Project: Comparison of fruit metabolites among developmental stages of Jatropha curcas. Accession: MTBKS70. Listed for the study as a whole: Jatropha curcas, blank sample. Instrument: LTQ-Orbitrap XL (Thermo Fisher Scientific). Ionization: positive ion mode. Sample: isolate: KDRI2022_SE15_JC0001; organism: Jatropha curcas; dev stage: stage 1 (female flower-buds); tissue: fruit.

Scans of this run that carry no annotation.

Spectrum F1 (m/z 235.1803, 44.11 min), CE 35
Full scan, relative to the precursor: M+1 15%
[86.067,1000], [87.143,66]

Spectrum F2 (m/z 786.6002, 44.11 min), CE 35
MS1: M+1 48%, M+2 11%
[337.092,211], [448.324,389], [502.424,1000], [507.722,215], [524.477,475], [525.507,448], [559.005,283], [766.240,448], [767.398,642], [768.577,761]

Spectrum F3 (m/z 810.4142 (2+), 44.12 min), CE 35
[666.193,136], [679.961,261], [680.599,399], [723.300,124], [736.722,1000], [737.552,264], [801.948,265], [802.598,376], [1164.452,132], [1165.475,187]

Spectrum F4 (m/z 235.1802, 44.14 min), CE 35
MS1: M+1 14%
[86.052,1000], [87.170,57]

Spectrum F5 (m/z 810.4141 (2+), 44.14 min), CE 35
[680.146,775], [722.631,194], [736.346,957], [737.143,1000], [787.816,157], [802.066,361], [1065.446,119], [1164.511,284], [1165.521,188], [1221.537,122]

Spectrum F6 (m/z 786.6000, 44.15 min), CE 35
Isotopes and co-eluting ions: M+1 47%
[502.457,359], [506.494,524], [520.193,354], [524.273,1000], [603.565,227], [644.254,212], [715.673,279], [743.368,272], [767.606,301], [768.523,481]

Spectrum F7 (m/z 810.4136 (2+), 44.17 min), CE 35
[666.105,148], [679.850,325], [680.630,321], [722.683,135], [736.590,1000], [737.530,200], [788.065,170], [801.818,121], [1164.426,202], [1165.539,129]

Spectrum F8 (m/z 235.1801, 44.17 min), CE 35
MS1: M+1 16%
[86.052,1000], [87.057,55]

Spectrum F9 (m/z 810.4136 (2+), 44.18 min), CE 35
[679.878,265], [680.591,273], [722.640,127], [736.593,1000], [737.591,221], [788.134,166], [802.029,277], [1164.527,210], [1165.478,113], [1221.509,76]

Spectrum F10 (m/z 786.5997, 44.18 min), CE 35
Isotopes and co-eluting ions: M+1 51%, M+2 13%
[403.183,318], [502.457,996], [505.905,244], [506.528,481], [524.351,1000], [603.544,440], [609.595,300], [645.435,322], [715.470,435], [759.464,274]

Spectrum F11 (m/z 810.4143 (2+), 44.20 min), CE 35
[666.133,160], [680.086,506], [681.083,100], [736.587,1000], [737.607,161], [788.133,161], [801.797,158], [1164.406,201], [1165.468,121], [1221.493,89]

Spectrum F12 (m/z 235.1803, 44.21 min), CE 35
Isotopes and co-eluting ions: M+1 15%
[86.077,1000], [87.134,57]
